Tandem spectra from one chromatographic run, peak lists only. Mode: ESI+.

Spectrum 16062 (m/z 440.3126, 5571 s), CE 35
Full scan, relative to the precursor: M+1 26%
Mz <- c(379.394, 397.162, 421.654, 422.321)
abundance <- c(3, 33, 35, 100)

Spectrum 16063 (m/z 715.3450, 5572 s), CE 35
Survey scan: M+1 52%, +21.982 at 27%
Mz <- c(305.284, 368.030, 385.754, 404.109, 457.546, 496.463, 499.386, 594.747, 605.725, 606.497, 664.730, 678.284, 697.286, 698.702)
abundance <- c(14, 80, 20, 100, 30, 17, 45, 19, 33, 18, 18, 39, 97, 35)

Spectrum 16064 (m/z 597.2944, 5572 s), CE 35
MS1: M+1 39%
Mz <- c(201.056, 226.974, 260.136, 286.274, 287.294, 312.278, 313.250, 338.183, 364.260, 399.232, 484.303, 485.379, 512.208, 513.227)
abundance <- c(10, 11, 9, 18, 5, 20, 8, 6, 9, 9, 16, 17, 100, 31)

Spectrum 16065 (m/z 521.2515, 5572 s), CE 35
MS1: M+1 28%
Mz <- c(148.945, 163.034, 184.027, 213.060, 229.100, 231.131, 249.080, 257.162, 273.148, 379.183, 397.282, 411.403, 502.469, 503.412)
abundance <- c(8, 4, 20, 7, 4, 7, 31, 5, 100, 9, 30, 11, 75, 40)

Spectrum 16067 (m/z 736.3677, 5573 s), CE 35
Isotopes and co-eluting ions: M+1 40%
Mz <- c(312.102, 541.382, 542.386, 543.346, 622.746, 623.381)
abundance <- c(5, 3, 5, 7, 5, 100)

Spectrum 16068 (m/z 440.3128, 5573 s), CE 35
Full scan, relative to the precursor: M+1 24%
Mz <- c(379.195, 397.138, 421.499, 422.276)
abundance <- c(3, 33, 35, 100)

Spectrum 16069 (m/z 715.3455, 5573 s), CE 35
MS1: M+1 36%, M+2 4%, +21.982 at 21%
Mz <- c(289.114, 353.196, 404.088, 564.089, 587.642, 596.860, 616.914, 623.786, 665.267, 668.715, 679.146, 680.308, 696.822, 697.724)
abundance <- c(45, 100, 52, 48, 80, 37, 60, 63, 49, 89, 64, 71, 62, 61)

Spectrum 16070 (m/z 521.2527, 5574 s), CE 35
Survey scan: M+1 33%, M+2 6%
Mz <- c(149.114, 163.122, 183.997, 213.020, 229.229, 231.069, 246.992, 249.070, 257.208, 273.215, 397.231, 411.256, 502.414, 503.443)
abundance <- c(4, 6, 17, 14, 4, 4, 4, 30, 7, 100, 36, 7, 68, 35)

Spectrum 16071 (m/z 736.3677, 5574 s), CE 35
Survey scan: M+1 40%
Mz <- c(312.330, 515.306, 539.429, 543.294, 544.304, 623.376, 624.380)
abundance <- c(3, 2, 2, 100, 6, 15, 75)

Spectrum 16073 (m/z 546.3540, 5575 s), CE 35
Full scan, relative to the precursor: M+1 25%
Mz <- c(184.029, 349.210, 515.464, 527.790, 528.516)
abundance <- c(62, 2, 3, 13, 100)

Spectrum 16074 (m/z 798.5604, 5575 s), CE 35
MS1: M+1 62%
Mz <- c(444.225, 479.788, 500.600, 505.349, 520.000, 615.901, 652.157, 691.432, 696.199, 734.563, 737.901, 754.197, 754.813, 780.425)
abundance <- c(4, 6, 3, 6, 2, 5, 4, 3, 3, 2, 2, 2, 9, 100)

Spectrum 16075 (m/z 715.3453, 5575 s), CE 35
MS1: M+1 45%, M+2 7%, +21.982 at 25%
Mz <- c(215.799, 265.014, 313.822, 404.266, 405.435, 524.480, 575.474, 586.876, 662.484, 669.914, 680.344, 697.535, 698.304, 699.384)
abundance <- c(23, 30, 41, 30, 43, 25, 23, 45, 36, 100, 23, 77, 79, 54)

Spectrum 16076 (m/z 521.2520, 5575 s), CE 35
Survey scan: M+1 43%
Mz <- c(149.035, 163.107, 184.004, 213.091, 229.124, 231.198, 247.146, 249.053, 273.112, 396.688, 397.376, 411.342, 502.453, 503.446)
abundance <- c(8, 5, 20, 6, 4, 7, 3, 45, 100, 6, 26, 6, 84, 27)

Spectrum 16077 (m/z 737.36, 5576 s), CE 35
Mz <- c(373.371, 538.274, 539.085, 541.183, 543.253, 544.276, 624.219)
abundance <- c(2, 2, 2, 4, 60, 7, 100)

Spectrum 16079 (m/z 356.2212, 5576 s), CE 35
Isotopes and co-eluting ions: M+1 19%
Mz <- c(135.047, 148.930, 215.042, 234.226, 255.105, 257.207, 265.202, 283.212)
abundance <- c(33, 6, 42, 100, 67, 17, 5, 33)

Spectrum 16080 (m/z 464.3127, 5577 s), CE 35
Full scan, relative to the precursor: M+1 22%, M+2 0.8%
Mz <- c(310.339, 391.246, 446.527, 447.374)
abundance <- c(10, 2, 31, 100)

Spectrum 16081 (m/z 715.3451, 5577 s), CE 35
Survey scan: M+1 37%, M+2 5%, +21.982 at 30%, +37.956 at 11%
Mz <- c(239.922, 357.035, 375.258, 458.448, 461.215, 584.157, 587.163, 630.524, 666.333, 670.191, 681.584, 693.122, 698.666, 699.412)
abundance <- c(39, 30, 32, 100, 61, 32, 69, 54, 74, 57, 54, 81, 78, 74)

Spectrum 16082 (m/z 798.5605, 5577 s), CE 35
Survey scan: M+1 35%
Mz <- c(346.313, 511.212, 513.427, 536.615, 596.507, 611.020, 712.210, 780.512)
abundance <- c(5, 2, 3, 5, 2, 3, 4, 100)

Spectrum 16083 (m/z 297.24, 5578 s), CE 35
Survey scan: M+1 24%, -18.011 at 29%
Mz <- c(239.178, 243.239, 261.218, 279.212)
abundance <- c(3, 3, 6, 100)

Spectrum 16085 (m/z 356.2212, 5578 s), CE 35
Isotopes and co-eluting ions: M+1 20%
Mz <- c(135.101, 148.966, 215.038, 234.170, 255.084, 257.052, 265.191, 283.224)
abundance <- c(32, 5, 27, 100, 66, 13, 6, 28)

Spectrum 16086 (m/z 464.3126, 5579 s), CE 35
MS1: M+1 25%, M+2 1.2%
Mz <- c(446.343, 447.323)
abundance <- c(100, 62)

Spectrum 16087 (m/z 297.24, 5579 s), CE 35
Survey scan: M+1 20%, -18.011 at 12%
Mz <- c(261.241, 279.156)
abundance <- c(6, 100)

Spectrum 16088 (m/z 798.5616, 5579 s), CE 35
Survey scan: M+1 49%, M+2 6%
Mz <- c(475.390, 650.601, 681.387, 745.122, 752.318, 780.420)
abundance <- c(5, 4, 5, 7, 10, 100)

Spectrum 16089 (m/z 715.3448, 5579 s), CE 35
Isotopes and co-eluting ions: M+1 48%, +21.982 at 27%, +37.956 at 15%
Mz <- c(324.305, 325.336, 389.419, 470.127, 499.506, 560.888, 617.514, 672.586, 680.353, 681.530, 688.582, 692.731, 698.156, 699.081)
abundance <- c(27, 9, 11, 14, 20, 8, 16, 14, 31, 10, 13, 27, 100, 26)

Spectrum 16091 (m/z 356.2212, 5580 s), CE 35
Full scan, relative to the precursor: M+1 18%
Mz <- c(133.133, 134.960, 149.017, 173.072, 215.167, 234.160, 255.168, 257.166, 265.279, 283.226)
abundance <- c(3, 31, 3, 2, 38, 100, 65, 18, 8, 35)

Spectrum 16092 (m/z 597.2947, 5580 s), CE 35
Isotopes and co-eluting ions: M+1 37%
Mz <- c(200.988, 227.059, 286.141, 312.214, 338.095, 364.233, 399.123, 427.259, 484.355, 512.217, 525.314, 578.993)
abundance <- c(8, 19, 24, 26, 2, 3, 3, 4, 8, 100, 2, 2)

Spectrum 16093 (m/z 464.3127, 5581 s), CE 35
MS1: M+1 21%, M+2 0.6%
Mz <- c(293.337, 310.347, 311.350, 446.383, 447.338)
abundance <- c(3, 27, 26, 89, 100)

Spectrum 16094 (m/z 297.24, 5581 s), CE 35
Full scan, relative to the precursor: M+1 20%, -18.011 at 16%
Mz <- c(243.222, 261.221, 279.182)
abundance <- c(2, 6, 100)

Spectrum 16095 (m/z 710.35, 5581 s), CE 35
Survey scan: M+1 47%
Mz <- c(286.150, 312.156, 512.258, 596.764, 597.391)
abundance <- c(2, 4, 11, 12, 100)

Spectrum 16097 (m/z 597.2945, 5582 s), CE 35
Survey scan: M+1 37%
Mz <- c(201.041, 227.038, 286.242, 312.260, 427.104, 484.345, 512.229)
abundance <- c(7, 22, 25, 30, 4, 9, 100)

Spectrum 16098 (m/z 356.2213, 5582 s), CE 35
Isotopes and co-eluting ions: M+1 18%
Mz <- c(135.002, 136.074, 149.024, 149.984, 215.148, 216.168, 234.159, 235.243, 255.117, 256.129, 257.211, 258.214, 283.125, 284.094)
abundance <- c(41, 26, 9, 8, 28, 35, 81, 100, 48, 73, 16, 26, 31, 28)

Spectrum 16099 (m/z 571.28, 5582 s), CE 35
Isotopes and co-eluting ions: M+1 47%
Mz <- c(166.083, 183.982, 201.132, 251.201, 286.188, 338.267, 373.247, 401.182, 458.335, 486.274, 552.462, 553.454)
abundance <- c(4, 3, 2, 15, 8, 4, 2, 8, 9, 100, 9, 2)

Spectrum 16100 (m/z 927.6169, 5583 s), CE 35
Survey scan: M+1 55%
Mz <- c(302.801, 323.239, 443.429, 446.285, 464.357, 469.926, 606.022, 635.833, 663.224, 842.538, 883.084, 895.129, 895.819, 909.754)
abundance <- c(12, 8, 13, 9, 100, 6, 10, 5, 8, 13, 16, 7, 7, 26)

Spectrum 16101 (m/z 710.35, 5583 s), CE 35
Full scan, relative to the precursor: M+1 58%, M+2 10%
Mz <- c(286.247, 312.121, 512.322, 596.742, 597.356)
abundance <- c(4, 6, 18, 8, 100)

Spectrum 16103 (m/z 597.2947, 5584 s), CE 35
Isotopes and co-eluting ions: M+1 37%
Mz <- c(197.062, 201.084, 227.020, 286.208, 312.168, 364.318, 390.256, 427.085, 484.413, 512.222, 525.381)
abundance <- c(2, 9, 22, 24, 23, 3, 2, 4, 6, 100, 2)

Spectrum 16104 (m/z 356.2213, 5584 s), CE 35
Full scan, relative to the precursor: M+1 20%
Mz <- c(134.995, 136.073, 215.040, 216.176, 234.213, 235.188, 255.127, 256.130, 257.167, 258.176, 265.221, 266.229, 283.119, 284.195)
abundance <- c(33, 13, 39, 20, 100, 48, 52, 32, 15, 8, 12, 5, 35, 19)

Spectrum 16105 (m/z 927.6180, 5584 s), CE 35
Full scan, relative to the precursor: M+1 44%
Mz <- c(310.260, 334.962, 446.525, 464.343, 465.686, 565.732, 622.995, 629.254, 632.175, 669.094, 780.565, 793.591, 866.802, 876.839)
abundance <- c(7, 7, 5, 100, 15, 6, 4, 8, 19, 9, 7, 5, 6, 6)

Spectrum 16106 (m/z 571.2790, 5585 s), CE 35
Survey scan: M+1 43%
Mz <- c(166.049, 184.084, 251.252, 286.217, 338.270, 373.319, 401.193, 458.264, 486.334, 552.444, 553.453)
abundance <- c(4, 2, 8, 10, 3, 2, 9, 10, 100, 10, 7)

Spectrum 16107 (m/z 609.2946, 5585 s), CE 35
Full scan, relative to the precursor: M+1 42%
Mz <- c(251.178, 303.164, 311.990, 364.034, 371.439, 381.258, 416.411, 453.167, 478.395, 496.463, 510.443, 524.291, 538.236, 591.096)
abundance <- c(8, 8, 6, 10, 8, 8, 6, 10, 13, 8, 13, 100, 34, 14)

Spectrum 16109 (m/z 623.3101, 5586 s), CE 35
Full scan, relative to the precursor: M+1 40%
Mz <- c(199.124, 227.041, 303.290, 305.125, 312.183, 331.269, 359.075, 411.243, 416.242, 425.231, 453.236, 496.249, 510.247, 538.283)
abundance <- c(6, 34, 8, 6, 100, 8, 5, 4, 10, 5, 18, 5, 17, 88)

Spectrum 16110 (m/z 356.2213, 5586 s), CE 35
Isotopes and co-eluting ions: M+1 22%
Mz <- c(134.984, 136.080, 148.898, 215.109, 216.158, 234.128, 235.272, 255.154, 256.168, 257.126, 258.113, 265.149, 283.092, 284.122)
abundance <- c(45, 14, 7, 48, 13, 100, 59, 56, 35, 22, 11, 11, 39, 31)

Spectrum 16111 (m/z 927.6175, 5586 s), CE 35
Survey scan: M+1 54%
Mz <- c(310.362, 390.240, 446.464, 463.918, 464.538, 522.460, 531.432, 572.328, 671.335, 727.650, 824.765, 833.476, 863.997, 909.663)
abundance <- c(4, 7, 27, 43, 100, 5, 7, 6, 13, 4, 4, 8, 4, 4)

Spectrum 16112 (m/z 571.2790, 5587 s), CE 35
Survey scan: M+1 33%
Mz <- c(166.036, 184.019, 251.275, 286.171, 338.182, 373.167, 401.274, 458.261, 486.281, 552.458, 553.429)
abundance <- c(5, 2, 13, 5, 4, 2, 6, 10, 100, 9, 6)

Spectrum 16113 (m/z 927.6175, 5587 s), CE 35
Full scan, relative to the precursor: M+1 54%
Mz <- c(328.827, 464.294, 465.368, 483.577, 572.140, 611.419, 704.948, 713.063, 781.469, 790.383, 815.268, 816.299, 826.107, 836.348)
abundance <- c(27, 100, 82, 17, 17, 38, 31, 45, 18, 16, 25, 23, 16, 33)

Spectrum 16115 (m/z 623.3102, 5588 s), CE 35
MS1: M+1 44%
Mz <- c(227.068, 303.137, 305.313, 312.181, 331.163, 359.170, 364.318, 416.212, 425.109, 453.125, 496.314, 510.387, 520.580, 538.364)
abundance <- c(40, 9, 5, 100, 5, 10, 6, 20, 7, 22, 10, 17, 7, 100)

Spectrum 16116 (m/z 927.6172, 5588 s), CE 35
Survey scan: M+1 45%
Mz <- c(446.288, 464.413, 465.354, 587.919, 598.389, 632.117, 724.636, 774.025, 786.509, 815.441, 816.884, 838.315, 840.287, 910.577)
abundance <- c(31, 97, 95, 32, 29, 20, 15, 23, 16, 18, 20, 18, 18, 100)

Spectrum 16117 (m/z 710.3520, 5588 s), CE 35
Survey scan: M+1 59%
Mz <- c(312.313, 512.269, 596.685, 597.307, 692.308)
abundance <- c(2, 53, 14, 100, 3)

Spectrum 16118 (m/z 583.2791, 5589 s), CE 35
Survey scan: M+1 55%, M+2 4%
Mz <- c(237.155, 350.105, 364.195, 427.175, 498.349, 512.255, 565.348, 568.263)
abundance <- c(3, 4, 8, 3, 100, 75, 6, 2)

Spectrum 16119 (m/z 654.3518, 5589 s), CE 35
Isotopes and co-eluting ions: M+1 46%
Mz <- c(259.111, 276.158, 401.697, 440.332, 484.482, 506.497, 599.381, 609.129, 622.836, 623.485, 635.236, 636.523)
abundance <- c(20, 100, 32, 40, 30, 22, 17, 19, 66, 49, 11, 62)

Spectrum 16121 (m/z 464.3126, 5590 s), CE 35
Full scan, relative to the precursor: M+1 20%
Mz <- c(292.359, 446.358)
abundance <- c(5, 100)

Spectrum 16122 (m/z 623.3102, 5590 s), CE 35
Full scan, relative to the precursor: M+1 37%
Mz <- c(227.108, 303.260, 312.174, 331.181, 359.166, 390.418, 416.262, 425.243, 435.345, 453.111, 475.451, 496.429, 510.355, 538.315)
abundance <- c(47, 9, 100, 17, 15, 14, 17, 10, 9, 25, 7, 7, 22, 100)

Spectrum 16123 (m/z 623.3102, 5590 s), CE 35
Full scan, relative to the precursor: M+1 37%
Mz <- c(226.978, 302.973, 305.174, 312.129, 313.187, 331.182, 416.294, 417.284, 425.069, 453.268, 454.332, 510.329, 538.358, 539.402)
abundance <- c(58, 9, 8, 100, 32, 12, 21, 9, 12, 26, 12, 16, 97, 33)

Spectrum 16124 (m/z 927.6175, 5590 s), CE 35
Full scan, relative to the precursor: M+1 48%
Mz <- c(446.355, 447.305, 464.339, 465.296, 552.705, 602.191, 619.506, 754.088, 777.299, 781.855, 815.210, 841.856, 842.665, 885.400)
abundance <- c(11, 16, 100, 93, 10, 10, 8, 9, 26, 11, 10, 7, 12, 15)

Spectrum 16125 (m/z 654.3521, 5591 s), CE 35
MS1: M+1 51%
Mz <- c(403.090, 444.660, 446.973, 467.173, 508.831, 537.616, 548.875, 569.680, 600.315, 609.354, 623.263, 624.070, 635.671, 636.385)
abundance <- c(28, 39, 31, 31, 19, 12, 14, 14, 15, 72, 100, 10, 88, 25)

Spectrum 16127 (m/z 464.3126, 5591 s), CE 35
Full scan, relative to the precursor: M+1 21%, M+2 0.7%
Mz <- c(292.438, 310.449, 446.328)
abundance <- c(3, 29, 100)

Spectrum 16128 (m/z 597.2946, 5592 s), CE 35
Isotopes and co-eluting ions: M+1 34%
Mz <- c(227.058, 286.209, 312.195, 484.360, 512.196, 513.293)
abundance <- c(5, 6, 6, 2, 100, 21)

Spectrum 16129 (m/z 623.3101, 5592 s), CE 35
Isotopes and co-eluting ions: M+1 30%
Mz <- c(227.039, 228.122, 303.244, 312.202, 313.181, 331.193, 359.172, 364.398, 416.261, 425.289, 453.193, 510.270, 538.297, 539.300)
abundance <- c(47, 6, 10, 93, 18, 9, 10, 7, 17, 8, 20, 15, 100, 28)

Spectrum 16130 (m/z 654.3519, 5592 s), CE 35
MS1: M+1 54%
Mz <- c(383.692, 389.452, 401.299, 595.781, 599.452, 600.271, 606.805, 609.299, 618.243, 622.720, 623.447, 635.700, 636.638, 637.474)
abundance <- c(14, 6, 11, 16, 7, 6, 9, 14, 9, 16, 100, 69, 18, 9)

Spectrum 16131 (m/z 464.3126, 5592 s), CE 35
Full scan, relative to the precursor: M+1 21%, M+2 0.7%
Mz <- c(447.458, 448.370)
abundance <- c(44, 100)

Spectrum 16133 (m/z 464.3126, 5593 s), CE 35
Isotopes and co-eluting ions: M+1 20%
Mz <- c(310.349, 446.329)
abundance <- c(32, 100)

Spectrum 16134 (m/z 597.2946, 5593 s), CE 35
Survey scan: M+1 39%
Mz <- c(227.115, 286.095, 312.305, 427.110, 484.445, 511.654, 512.286, 513.331)
abundance <- c(4, 6, 5, 3, 3, 16, 100, 69)

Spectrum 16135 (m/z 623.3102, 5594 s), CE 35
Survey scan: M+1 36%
Mz <- c(227.118, 228.091, 312.203, 313.221, 331.273, 359.182, 411.154, 416.225, 425.204, 453.211, 510.369, 511.253, 538.339, 539.366)
abundance <- c(50, 11, 93, 26, 11, 8, 8, 15, 12, 27, 15, 11, 100, 38)

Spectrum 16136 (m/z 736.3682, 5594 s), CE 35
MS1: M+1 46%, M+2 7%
Mz <- c(312.311, 623.371)
abundance <- c(4, 100)

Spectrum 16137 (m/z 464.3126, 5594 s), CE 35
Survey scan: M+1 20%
Mz <- c(310.224, 446.411, 447.345, 448.383)
abundance <- c(8, 3, 24, 100)

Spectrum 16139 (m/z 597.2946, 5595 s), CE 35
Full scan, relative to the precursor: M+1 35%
Mz <- c(312.225, 512.207, 513.279)
abundance <- c(2, 100, 36)

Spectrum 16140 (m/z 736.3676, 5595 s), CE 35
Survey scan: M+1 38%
Mz <- c(312.080, 538.158, 623.284)
abundance <- c(4, 3, 100)

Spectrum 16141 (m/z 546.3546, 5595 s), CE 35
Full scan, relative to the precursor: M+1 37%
Mz <- c(183.985, 327.139, 490.498, 528.373)
abundance <- c(58, 2, 2, 100)

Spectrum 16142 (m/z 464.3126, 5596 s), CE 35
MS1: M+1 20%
Mz <- c(446.425, 448.386)
abundance <- c(5, 100)

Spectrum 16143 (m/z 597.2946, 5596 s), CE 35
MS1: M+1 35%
Mz <- c(286.317, 287.320, 512.384, 513.246, 514.227)
abundance <- c(2, 4, 27, 100, 45)

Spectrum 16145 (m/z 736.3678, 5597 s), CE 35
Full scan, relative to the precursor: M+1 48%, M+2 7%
Mz <- c(312.077, 623.272)
abundance <- c(3, 100)

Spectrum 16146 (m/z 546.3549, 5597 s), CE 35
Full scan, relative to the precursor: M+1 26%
Mz <- c(184.005, 185.998, 387.303, 509.519, 510.601, 528.445)
abundance <- c(57, 3, 6, 4, 3, 100)

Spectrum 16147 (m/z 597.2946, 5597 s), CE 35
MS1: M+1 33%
Mz <- c(287.137, 485.369, 512.448, 513.283, 514.328)
abundance <- c(2, 3, 36, 100, 32)

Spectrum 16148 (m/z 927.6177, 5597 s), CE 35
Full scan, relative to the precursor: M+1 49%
Mz <- c(447.306, 464.490, 465.301, 466.474, 559.473, 570.403, 575.451, 605.659, 812.819, 829.597, 837.834, 855.945, 901.669, 911.259)
abundance <- c(64, 92, 57, 81, 68, 78, 61, 52, 40, 32, 36, 88, 100, 80)

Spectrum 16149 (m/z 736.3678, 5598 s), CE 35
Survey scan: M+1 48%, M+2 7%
Mz <- c(312.172, 542.237, 543.276, 623.622, 624.352, 714.773)
abundance <- c(2, 4, 8, 41, 100, 2)

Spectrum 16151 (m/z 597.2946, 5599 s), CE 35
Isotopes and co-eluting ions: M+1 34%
Mz <- c(512.318, 513.251, 514.265)
abundance <- c(23, 100, 38)

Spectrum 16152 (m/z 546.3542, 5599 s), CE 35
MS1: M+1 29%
Mz <- c(184.078, 527.327, 528.433)
abundance <- c(54, 3, 100)

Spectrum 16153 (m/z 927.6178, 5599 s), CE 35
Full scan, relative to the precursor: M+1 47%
Mz <- c(312.694, 446.314, 447.317, 464.531, 465.529, 466.340, 499.606, 551.466, 595.426, 711.288, 714.690, 742.871, 893.784, 911.512)
abundance <- c(16, 17, 20, 33, 100, 23, 31, 12, 21, 7, 11, 9, 11, 46)

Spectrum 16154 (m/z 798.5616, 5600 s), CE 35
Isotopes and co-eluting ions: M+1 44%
Mz <- c(438.305, 454.993, 520.310, 536.036, 542.928, 651.395, 687.277, 705.313, 748.653, 755.375, 763.100, 780.551, 795.341)
abundance <- c(3, 2, 3, 9, 4, 8, 2, 6, 3, 2, 5, 100, 5)

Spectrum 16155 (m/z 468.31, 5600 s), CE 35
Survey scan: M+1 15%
Mz <- c(327.404, 407.198, 424.508, 450.088)
abundance <- c(40, 4, 2, 100)

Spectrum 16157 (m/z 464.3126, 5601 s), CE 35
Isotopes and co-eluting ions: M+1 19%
Mz <- c(446.360, 447.338)
abundance <- c(91, 100)

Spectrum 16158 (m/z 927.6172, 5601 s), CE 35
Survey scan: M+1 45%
Mz <- c(329.258, 447.424, 464.447, 465.471, 466.526, 498.386, 501.500, 573.461, 637.049, 742.195, 782.158, 894.040, 896.991, 901.201)
abundance <- c(16, 9, 15, 100, 31, 8, 10, 15, 9, 17, 11, 22, 20, 17)

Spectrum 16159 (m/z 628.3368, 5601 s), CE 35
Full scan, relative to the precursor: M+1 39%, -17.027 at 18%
Mz <- c(226.881, 409.112, 413.247, 495.393, 515.467, 542.295, 543.217, 561.481, 582.512, 591.661, 597.245, 609.528, 610.671, 611.467)
abundance <- c(33, 37, 23, 26, 33, 74, 55, 28, 37, 43, 75, 69, 100, 82)

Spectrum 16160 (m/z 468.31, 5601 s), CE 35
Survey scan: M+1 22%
Mz <- c(283.030, 313.198, 314.337, 327.300, 407.143, 424.340, 425.311, 437.019, 447.441, 448.712, 450.300)
abundance <- c(2, 6, 3, 41, 3, 5, 2, 2, 2, 2, 100)

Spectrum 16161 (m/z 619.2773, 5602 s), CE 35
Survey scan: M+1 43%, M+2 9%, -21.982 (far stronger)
Mz <- c(299.003, 308.278, 334.249, 335.265, 466.531, 471.430, 483.458, 534.573, 564.249, 592.545, 601.402)
abundance <- c(3, 67, 100, 2, 5, 10, 10, 10, 3, 4, 4)

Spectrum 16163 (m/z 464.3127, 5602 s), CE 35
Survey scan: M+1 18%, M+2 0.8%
Mz <- c(293.340, 310.407, 311.485, 391.495, 446.508, 447.369)
abundance <- c(5, 12, 30, 2, 31, 100)

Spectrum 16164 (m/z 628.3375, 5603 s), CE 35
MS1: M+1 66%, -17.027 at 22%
Mz <- c(227.097, 303.243, 319.333, 477.132, 496.148, 500.221, 542.365, 543.373, 561.300, 586.287, 597.246, 601.041, 610.551, 611.361)
abundance <- c(38, 49, 42, 34, 28, 48, 100, 71, 51, 67, 62, 31, 58, 89)

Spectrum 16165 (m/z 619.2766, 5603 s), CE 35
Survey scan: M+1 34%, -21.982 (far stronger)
Mz <- c(300.276, 308.215, 309.169, 323.040, 334.193, 334.968, 347.846, 379.990, 483.282, 533.415, 591.299, 600.398, 601.541, 604.684)
abundance <- c(6, 89, 7, 3, 100, 3, 3, 4, 3, 3, 2, 4, 10, 3)

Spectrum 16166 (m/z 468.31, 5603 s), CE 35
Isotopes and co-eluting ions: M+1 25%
Mz <- c(327.343, 407.099, 448.737, 449.502, 450.337)
abundance <- c(49, 6, 3, 26, 100)

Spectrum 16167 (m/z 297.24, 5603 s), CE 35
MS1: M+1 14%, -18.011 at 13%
Mz <- c(239.084, 261.224, 279.189)
abundance <- c(5, 6, 100)

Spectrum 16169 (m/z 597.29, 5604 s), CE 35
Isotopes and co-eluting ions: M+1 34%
Mz <- c(512.207)
abundance <- c(100)

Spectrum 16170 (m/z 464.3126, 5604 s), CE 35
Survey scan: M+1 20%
Mz <- c(310.362, 311.389, 446.385, 447.327)
abundance <- c(17, 26, 45, 100)

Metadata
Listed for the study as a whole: food metagenome, blank sample
Instrument: LTQ-FT (Thermo Fisher Scientific)
Run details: food: Pork sausage Vienna; organism: food metagenome
Dataset: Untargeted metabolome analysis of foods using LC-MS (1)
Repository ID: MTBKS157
